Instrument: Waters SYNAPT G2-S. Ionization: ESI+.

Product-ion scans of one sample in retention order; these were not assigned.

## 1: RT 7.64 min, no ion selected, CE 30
89.0602(100), 133.0864(35), 105.0707(29), 87.0452(24), 57.0702(15), 71.0859(14), 85.1015(11), 100.1123(11), 117.0912(9), 91.0548(9), 81.0702(9), 131.0862(8), 83.0863(8), 73.0653(8), 69.0701(8), 95.0858(7), 55.0545(7), 67.0546(7)

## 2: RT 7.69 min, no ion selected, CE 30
89.0602(100), 133.0865(41), 105.0707(30), 87.0445(26), 57.0704(15), 71.0859(14), 85.1015(12), 100.1130(11), 91.0549(10), 81.0702(9), 117.0913(9), 83.0864(9), 131.0861(8), 73.0654(8), 106.0664(8), 69.0702(8), 95.0858(8), 93.0701(8)

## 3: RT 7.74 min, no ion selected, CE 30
89.0602(100), 133.0864(39), 105.0706(31), 87.0446(27), 57.0703(15), 71.0859(14), 85.1015(12), 100.1128(12), 73.0653(10), 91.0551(10), 81.0702(8), 117.0913(8), 106.0657(8), 83.0864(8), 55.0545(8), 59.0497(8), 69.0702(8), 95.0858(8)

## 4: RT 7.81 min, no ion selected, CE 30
89.0602(100), 133.0866(38), 105.0706(30), 87.0446(22), 57.0702(14), 71.0859(13), 91.0551(11), 100.1129(10), 85.1015(10), 117.0914(9), 95.0859(8), 55.0546(8), 93.0709(8), 67.0546(8), 81.0702(7), 83.0862(7), 73.0654(7), 69.0702(7)

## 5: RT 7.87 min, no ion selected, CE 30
89.0601(100), 133.0865(36), 105.0706(32), 87.0446(24), 71.0859(15), 57.0702(14), 85.1016(11), 100.1130(11), 67.0547(9), 117.0913(9), 91.0549(9), 55.0546(9), 106.0656(8), 83.0864(8), 81.0708(8), 95.0858(8), 73.0654(8), 69.0702(7)

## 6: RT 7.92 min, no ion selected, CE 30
89.0602(100), 133.0864(38), 105.0707(31), 87.0452(26), 57.0702(16), 71.0860(14), 100.1129(12), 85.1014(10), 117.0914(10), 91.0550(9), 83.0863(9), 81.0702(9), 106.0654(9), 55.0546(8), 95.0859(8), 93.0702(8), 131.0861(7), 73.0653(7)

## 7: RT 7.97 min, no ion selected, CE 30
89.0602(100), 133.0865(42), 105.0706(33), 87.0452(27), 57.0704(15), 71.0859(14), 100.1129(11), 117.0913(11), 85.1015(11), 91.0548(9), 81.0702(9), 106.0664(9), 73.0654(9), 55.0551(8), 83.0864(8), 95.0857(8), 59.0497(7), 79.0550(7)

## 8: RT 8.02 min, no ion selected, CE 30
89.0602(100), 133.0867(40), 105.0708(32), 87.0446(25), 57.0703(17), 71.0860(16), 100.1130(12), 117.0913(11), 85.1015(11), 69.0703(11), 81.0702(10), 91.0551(10), 73.0653(9), 95.0858(9), 83.0863(8), 93.0709(8), 55.0551(8), 67.0546(8)

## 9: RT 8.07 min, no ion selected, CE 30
89.0602(100), 133.0865(40), 105.0707(32), 87.0451(26), 57.0702(15), 71.0859(14), 85.1015(12), 100.1130(11), 117.0914(10), 81.0708(10), 73.0654(9), 91.0549(8), 83.0863(8), 95.0858(8), 67.0547(8), 59.0497(7), 131.0862(7), 106.0657(7)

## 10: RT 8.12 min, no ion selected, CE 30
89.0602(100), 133.0865(38), 105.0706(32), 87.0447(24), 57.0702(18), 71.0859(16), 100.1130(11), 85.1015(10), 93.0702(10), 73.0653(10), 117.0914(9), 81.0703(9), 83.0864(9), 95.0859(9), 69.0702(8), 91.0550(8), 106.0658(8), 55.0545(7)

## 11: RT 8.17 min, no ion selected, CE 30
89.0602(100), 133.0865(40), 105.0706(30), 87.0452(24), 57.0703(15), 71.0860(14), 85.1016(13), 100.1130(11), 91.0550(9), 73.0654(9), 117.0914(8), 69.0702(8), 83.0863(8), 95.0857(8), 106.0662(8), 93.0702(7), 55.0545(7), 67.0546(7)

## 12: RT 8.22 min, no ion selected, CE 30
89.0602(100), 133.0865(39), 105.0706(30), 87.0451(27), 57.0704(15), 71.0860(13), 100.1129(11), 91.0549(10), 85.1014(10), 73.0653(9), 117.0915(9), 69.0702(9), 67.0547(8), 55.0546(8), 81.0702(7), 83.0862(7), 106.0657(7), 95.0859(7)

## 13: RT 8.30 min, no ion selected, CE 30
89.0602(100), 133.0865(42), 105.0700(35), 87.0451(25), 57.0703(16), 71.0859(14), 85.1015(13), 100.1129(11), 117.0914(10), 91.0548(9), 73.0654(9), 106.0657(8), 67.0547(8), 69.0702(8), 83.0863(8), 81.0707(8), 59.0497(8), 55.0546(7)

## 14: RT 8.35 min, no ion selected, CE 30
89.0602(100), 133.0865(42), 105.0706(34), 87.0452(26), 57.0702(17), 71.0859(15), 85.1020(12), 100.1123(11), 117.0914(9), 81.0702(9), 67.0548(9), 106.0656(8), 73.0654(8), 55.0546(8), 91.0550(8), 93.0700(8), 95.0860(8), 83.0864(7)

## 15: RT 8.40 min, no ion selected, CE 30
89.0602(100), 133.0864(36), 105.0707(32), 87.0446(25), 57.0703(17), 71.0860(14), 85.1015(12), 100.1131(11), 117.0912(11), 83.0857(10), 73.0654(9), 81.0702(9), 67.0547(9), 55.0546(8), 95.0859(8), 91.0549(8), 69.0701(7), 93.0702(7)

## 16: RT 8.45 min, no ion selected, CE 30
89.0603(100), 133.0866(39), 105.0706(30), 87.0452(25), 57.0703(14), 71.0859(14), 100.1129(13), 85.1016(12), 117.0915(10), 91.0550(9), 95.0859(9), 106.0662(9), 83.0863(9), 73.0653(8), 69.0702(8), 81.0702(8), 55.0546(8), 93.0702(8)

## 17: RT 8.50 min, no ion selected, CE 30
89.0602(100), 133.0864(37), 105.0706(30), 87.0452(25), 57.0703(16), 71.0860(14), 100.1130(11), 85.1016(10), 91.0549(10), 81.0702(9), 117.0914(9), 83.0862(9), 73.0654(9), 106.0663(8), 95.0859(8), 67.0546(8), 69.0701(8), 55.0544(7)

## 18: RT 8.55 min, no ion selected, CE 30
89.0602(100), 133.0866(42), 105.0707(33), 87.0452(27), 57.0703(18), 85.1015(14), 71.0859(14), 100.1130(12), 117.0914(10), 73.0653(9), 91.0549(9), 106.0656(9), 81.0702(9), 95.0866(8), 55.0545(8), 83.0862(8), 93.0702(7), 69.0702(7)

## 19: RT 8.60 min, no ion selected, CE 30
89.0602(100), 133.0866(36), 105.0707(32), 87.0452(27), 57.0702(16), 71.0860(12), 100.1122(11), 85.1015(11), 67.0547(10), 117.0913(9), 73.0654(9), 81.0702(9), 55.0546(9), 106.0663(8), 91.0549(8), 83.0863(8), 95.0859(8), 59.0498(8)

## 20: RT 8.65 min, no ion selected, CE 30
89.0602(100), 133.0865(38), 105.0707(31), 87.0446(22), 57.0704(16), 71.0859(14), 85.1015(11), 81.0702(10), 100.1130(10), 83.0857(10), 91.0549(9), 117.0913(9), 73.0653(8), 67.0546(8), 95.0858(8), 55.0545(8), 69.0702(8), 106.0657(7)

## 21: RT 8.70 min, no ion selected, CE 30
89.0602(100), 133.0865(37), 105.0707(30), 87.0445(25), 57.0703(16), 71.0860(13), 85.1015(11), 100.1128(10), 117.0913(10), 95.0859(10), 73.0654(9), 81.0702(9), 91.0549(9), 83.0862(8), 55.0546(8), 106.0663(8), 59.0498(8), 67.0546(7)

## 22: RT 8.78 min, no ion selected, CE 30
89.0602(100), 133.0865(44), 105.0706(31), 87.0452(25), 57.0703(17), 71.0859(15), 100.1130(12), 117.0913(11), 85.1015(11), 106.0657(9), 73.0653(9), 95.0859(9), 91.0549(9), 81.0708(9), 69.0702(8), 55.0551(7), 83.0862(7), 59.0497(7)

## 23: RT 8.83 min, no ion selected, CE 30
89.0602(100), 133.0865(40), 105.0707(30), 87.0451(27), 57.0703(18), 71.0859(15), 100.1129(12), 85.1015(11), 83.0857(10), 73.0653(9), 117.0914(9), 91.0550(9), 131.0862(9), 81.0702(9), 67.0546(9), 55.0550(8), 95.0858(8), 59.0497(8)

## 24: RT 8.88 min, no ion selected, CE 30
89.0602(100), 133.0864(41), 105.0707(31), 87.0446(26), 57.0703(18), 71.0860(14), 85.1015(13), 100.1123(12), 91.0549(10), 83.0864(10), 81.0707(10), 117.0913(9), 95.0857(9), 73.0653(9), 131.0861(9), 55.0551(8), 69.0701(8), 106.0656(8)

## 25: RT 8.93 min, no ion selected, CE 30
89.0602(100), 133.0864(37), 105.0706(34), 87.0446(27), 57.0703(18), 71.0859(15), 100.1130(12), 81.0703(11), 85.1015(11), 91.0550(10), 73.0653(9), 117.0914(9), 95.0858(9), 67.0546(8), 93.0702(8), 83.0862(8), 59.0496(7), 106.0657(7)

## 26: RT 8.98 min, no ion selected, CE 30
89.0602(100), 133.0865(40), 105.0706(31), 87.0446(25), 57.0703(17), 71.0859(14), 100.1129(12), 117.0912(11), 85.1014(11), 83.0863(10), 81.0702(10), 106.0654(9), 67.0547(9), 73.0654(9), 91.0550(9), 69.0702(8), 95.0858(7), 93.0701(7)

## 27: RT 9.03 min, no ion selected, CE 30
89.0602(100), 133.0865(41), 105.0706(32), 87.0445(26), 57.0703(17), 71.0860(14), 85.1015(13), 100.1123(12), 91.0550(11), 67.0547(11), 81.0702(9), 83.0857(9), 55.0546(9), 95.0859(8), 117.0913(8), 73.0654(8), 93.0708(7), 106.0662(7)

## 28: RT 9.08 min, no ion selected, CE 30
89.0602(100), 133.0865(40), 105.0706(33), 87.0451(27), 57.0702(16), 71.0860(16), 85.1015(14), 100.1129(12), 117.0914(11), 91.0550(10), 95.0858(10), 73.0654(9), 106.0663(9), 83.0863(9), 81.0708(8), 67.0547(8), 59.0497(8), 55.0546(8)

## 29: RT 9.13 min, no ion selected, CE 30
89.0601(100), 133.0865(38), 105.0706(31), 87.0446(24), 71.0859(15), 57.0702(15), 85.1015(11), 100.1129(11), 117.0912(9), 73.0653(9), 91.0549(9), 83.0857(8), 131.0861(8), 67.0546(8), 106.0657(8), 81.0701(8), 95.0858(8), 55.0545(7)

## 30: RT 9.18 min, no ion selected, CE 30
89.0602(100), 133.0864(40), 105.0706(32), 87.0445(26), 57.0703(17), 71.0859(15), 100.1129(12), 85.1014(10), 91.0549(10), 117.0914(9), 81.0702(8), 59.0497(8), 83.0862(8), 95.0859(8), 67.0546(8), 131.0860(8), 73.0654(8), 55.0547(7)

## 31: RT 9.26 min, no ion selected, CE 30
89.0602(100), 133.0872(41), 105.0706(32), 87.0452(25), 57.0703(17), 71.0859(15), 85.1015(13), 100.1129(13), 73.0653(11), 117.0913(11), 91.0551(10), 93.0701(9), 95.0858(9), 83.0862(9), 55.0545(8), 106.0664(8), 81.0707(8), 67.0547(8)

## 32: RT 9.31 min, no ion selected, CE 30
89.0602(100), 133.0865(40), 105.0707(30), 87.0445(25), 57.0702(17), 71.0859(15), 85.1015(12), 100.1129(10), 91.0548(10), 83.0857(9), 117.0913(9), 93.0702(8), 95.0859(8), 81.0702(8), 67.0546(8), 73.0654(8), 55.0546(7), 69.0702(7)

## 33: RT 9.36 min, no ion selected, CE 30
89.0602(100), 133.0863(38), 105.0707(31), 87.0446(25), 71.0859(18), 57.0703(18), 85.1015(12), 117.0914(11), 100.1129(10), 81.0702(10), 91.0549(10), 55.0545(9), 83.0862(9), 67.0547(8), 95.0859(8), 106.0657(7), 59.0498(7), 69.0701(7)

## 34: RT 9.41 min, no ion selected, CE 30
89.0602(100), 133.0865(38), 105.0707(33), 87.0446(26), 57.0703(17), 71.0859(15), 85.1016(13), 100.1129(13), 81.0708(11), 117.0914(10), 91.0549(10), 73.0653(9), 55.0551(9), 95.0860(9), 83.0864(8), 67.0546(8), 59.0497(8), 106.0657(7)

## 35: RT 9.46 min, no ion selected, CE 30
89.0602(100), 133.0866(42), 105.0706(33), 87.0446(24), 57.0702(17), 71.0860(14), 85.1016(13), 100.1123(11), 73.0653(10), 95.0859(10), 91.0549(9), 81.0709(9), 83.0857(9), 117.0914(8), 67.0546(8), 131.0862(8), 177.1129(8), 55.0546(8)

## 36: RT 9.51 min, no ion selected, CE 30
89.0602(100), 133.0866(40), 105.0706(32), 87.0451(27), 57.0703(17), 71.0860(14), 85.1015(11), 100.1129(11), 69.0703(10), 91.0549(10), 83.0863(10), 73.0653(9), 95.0865(9), 117.0914(9), 67.0546(9), 106.0664(8), 55.0546(8), 59.0496(8)

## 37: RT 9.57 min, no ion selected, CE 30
89.0602(100), 133.0866(40), 105.0706(31), 87.0451(28), 57.0703(17), 71.0859(15), 100.1129(12), 85.1015(11), 95.0859(10), 117.0914(9), 91.0549(9), 83.0857(9), 81.0702(8), 73.0653(8), 55.0545(8), 69.0703(8), 67.0547(7), 93.0700(7)

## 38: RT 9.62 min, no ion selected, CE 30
89.0602(100), 133.0865(41), 105.0707(33), 87.0446(24), 57.0703(17), 71.0859(16), 85.1015(11), 100.1129(11), 67.0547(9), 117.0913(9), 91.0550(9), 81.0702(9), 95.0859(9), 83.0856(9), 59.0498(8), 55.0545(8), 73.0654(8), 93.0700(7)

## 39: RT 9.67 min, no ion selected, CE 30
89.0602(100), 133.0864(38), 105.0707(32), 87.0445(24), 57.0703(18), 71.0860(14), 85.1014(11), 100.1129(11), 117.0913(10), 81.0703(10), 55.0547(10), 69.0702(9), 106.0656(9), 73.0653(9), 83.0863(9), 91.0551(8), 67.0546(8), 95.0859(8)

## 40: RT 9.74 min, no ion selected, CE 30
89.0602(100), 133.0865(41), 105.0706(31), 87.0452(23), 57.0703(20), 71.0859(16), 100.1129(14), 85.1015(13), 91.0549(12), 117.0913(11), 73.0653(9), 81.0702(9), 106.0663(9), 83.0863(9), 69.0703(8), 93.0703(8), 59.0499(8), 95.0859(8)

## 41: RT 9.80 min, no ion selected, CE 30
89.0602(100), 133.0864(38), 105.0707(31), 87.0445(25), 57.0704(18), 71.0859(15), 100.1131(12), 85.1016(12), 83.0863(10), 91.0549(10), 81.0702(9), 117.0914(9), 95.0859(9), 73.0653(9), 55.0551(9), 93.0702(9), 69.0703(8), 67.0546(7)

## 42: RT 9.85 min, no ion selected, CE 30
89.0602(100), 133.0865(41), 105.0707(31), 87.0452(24), 57.0703(18), 71.0859(14), 85.1015(12), 100.1129(12), 117.0913(10), 73.0654(10), 91.0550(10), 83.0857(9), 95.0860(9), 81.0702(9), 55.0545(9), 67.0546(8), 106.0658(8), 59.0497(7)

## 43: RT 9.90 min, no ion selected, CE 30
89.0602(100), 133.0865(38), 105.0707(29), 87.0452(24), 57.0703(18), 71.0859(14), 100.1129(13), 85.1015(12), 117.0921(11), 91.0549(10), 73.0654(10), 83.0856(9), 95.0859(9), 81.0702(9), 69.0703(8), 67.0546(8), 93.0703(8), 131.0861(8)

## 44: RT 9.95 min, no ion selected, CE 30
89.0602(100), 133.0865(39), 105.0700(30), 87.0445(27), 57.0703(18), 71.0859(16), 117.0914(10), 100.1128(10), 85.1015(10), 91.0550(10), 81.0702(10), 95.0858(9), 55.0551(9), 73.0654(8), 106.0657(8), 93.0702(8), 67.0546(7), 59.0498(7)

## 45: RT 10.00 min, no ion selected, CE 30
89.0601(100), 133.0865(39), 105.0706(33), 87.0452(25), 57.0703(20), 71.0860(15), 85.1015(13), 100.1129(12), 81.0702(11), 91.0549(10), 117.0914(10), 95.0859(10), 83.0862(9), 73.0654(9), 106.0656(9), 67.0547(8), 55.0546(8), 69.0701(8)

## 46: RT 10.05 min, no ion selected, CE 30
89.0602(100), 133.0864(38), 105.0700(30), 87.0445(24), 57.0702(16), 71.0859(14), 85.1015(12), 117.0914(11), 100.1129(11), 81.0707(9), 91.0550(9), 83.0863(9), 55.0551(8), 69.0702(8), 67.0547(8), 95.0858(8), 73.0653(8), 106.0657(8)

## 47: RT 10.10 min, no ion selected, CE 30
89.0602(100), 133.0864(37), 105.0706(31), 87.0446(25), 57.0703(19), 71.0859(15), 85.1015(12), 100.1129(11), 91.0550(10), 117.0913(10), 81.0702(10), 69.0702(9), 95.0858(9), 55.0545(8), 67.0547(8), 73.0653(8), 106.0656(8), 93.0702(8)

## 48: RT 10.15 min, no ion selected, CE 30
89.0602(100), 133.0866(40), 105.0699(31), 87.0439(29), 57.0702(18), 71.0860(14), 100.1129(12), 73.0653(11), 85.1014(11), 91.0549(10), 117.0912(10), 83.0862(9), 67.0547(9), 81.0702(8), 95.0858(8), 69.0701(8), 55.0546(8), 106.0656(8)

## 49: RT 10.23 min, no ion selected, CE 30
89.0602(100), 133.0864(44), 105.0700(30), 87.0452(25), 57.0703(16), 71.0860(15), 100.1129(12), 85.1015(10), 67.0546(9), 117.0913(9), 91.0550(9), 55.0546(9), 81.0702(8), 95.0860(8), 73.0652(8), 106.0656(8), 83.0863(8), 69.0701(8)

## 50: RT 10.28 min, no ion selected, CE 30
89.0602(100), 133.0865(46), 105.0706(34), 87.0452(28), 57.0702(18), 71.0859(16), 85.1015(14), 100.1122(11), 95.0859(10), 55.0546(10), 117.0914(9), 91.0549(9), 67.0547(9), 81.0702(9), 73.0653(8), 106.0656(8), 69.0702(8), 83.0862(8)

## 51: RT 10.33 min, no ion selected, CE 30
89.0602(100), 133.0864(40), 105.0706(30), 87.0447(23), 57.0703(18), 71.0859(15), 85.1015(12), 95.0859(11), 100.1128(11), 91.0551(10), 117.0913(9), 83.0862(9), 55.0550(9), 67.0546(9), 81.0702(9), 69.0702(9), 73.0654(8), 106.0656(7)

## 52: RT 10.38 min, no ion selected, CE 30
89.0602(100), 133.0865(40), 105.0707(33), 87.0447(23), 57.0702(17), 71.0859(14), 100.1129(12), 85.1015(12), 117.0912(12), 91.0550(11), 95.0860(11), 69.0703(10), 81.0702(10), 83.0857(9), 73.0653(9), 55.0546(9), 67.0547(8), 59.0497(8)

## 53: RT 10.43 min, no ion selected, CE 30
89.0602(100), 133.0865(38), 105.0707(33), 87.0452(23), 57.0702(19), 71.0859(14), 100.1123(11), 85.1015(11), 73.0653(10), 81.0702(10), 91.0548(10), 117.0913(9), 95.0858(9), 69.0702(9), 67.0546(9), 83.0862(8), 55.0546(8), 93.0703(8)

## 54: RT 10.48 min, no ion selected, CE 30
89.0602(100), 133.0864(44), 105.0706(31), 87.0445(25), 57.0702(19), 71.0860(15), 100.1129(12), 85.1015(12), 55.0546(10), 81.0702(10), 117.0913(10), 69.0702(10), 91.0551(10), 106.0655(9), 95.0858(9), 83.0857(9), 73.0653(9), 67.0546(8)

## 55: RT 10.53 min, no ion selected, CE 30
89.0602(100), 133.0865(41), 105.0707(31), 87.0445(26), 57.0702(18), 71.0859(15), 85.1014(12), 100.1129(11), 83.0863(11), 91.0550(10), 117.0913(9), 69.0701(9), 73.0654(8), 59.0496(8), 81.0702(8), 55.0545(8), 106.0664(7), 93.0703(7)

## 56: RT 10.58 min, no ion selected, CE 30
89.0602(100), 133.0865(45), 105.0706(33), 87.0446(25), 57.0702(18), 71.0859(14), 100.1122(12), 91.0549(12), 117.0913(11), 85.1014(11), 55.0546(10), 81.0702(10), 73.0654(9), 83.0857(9), 67.0547(9), 95.0858(8), 69.0701(8), 106.0656(8)

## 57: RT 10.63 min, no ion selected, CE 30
89.0602(100), 133.0865(44), 105.0700(35), 87.0445(28), 57.0702(18), 71.0859(17), 85.1016(13), 100.1129(12), 117.0913(10), 67.0547(10), 91.0549(10), 83.0863(9), 81.0702(9), 95.0858(9), 106.0657(9), 73.0653(9), 93.0702(9), 55.0551(9)

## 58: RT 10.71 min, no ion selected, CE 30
89.0602(100), 133.0863(40), 105.0706(32), 87.0446(26), 57.0702(19), 71.0859(16), 100.1130(12), 85.1015(11), 117.0912(11), 91.0552(10), 69.0702(10), 83.0863(9), 81.0707(9), 55.0546(9), 67.0546(9), 95.0860(9), 73.0653(9), 106.0654(9)

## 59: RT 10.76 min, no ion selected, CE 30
89.0602(100), 133.0865(43), 105.0707(32), 87.0446(28), 57.0703(20), 71.0859(16), 85.1015(13), 100.1129(11), 91.0549(11), 81.0702(11), 117.0913(11), 69.0702(10), 95.0859(10), 83.0855(10), 55.0545(9), 73.0653(9), 93.0701(8), 59.0496(8)

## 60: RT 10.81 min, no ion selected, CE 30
89.0602(100), 133.0865(42), 105.0707(32), 87.0452(24), 57.0702(20), 71.0859(17), 85.1015(13), 100.1129(12), 91.0550(11), 83.0857(11), 117.0913(10), 69.0701(10), 81.0702(10), 55.0545(9), 93.0702(9), 95.0858(9), 73.0653(9), 106.0657(8)
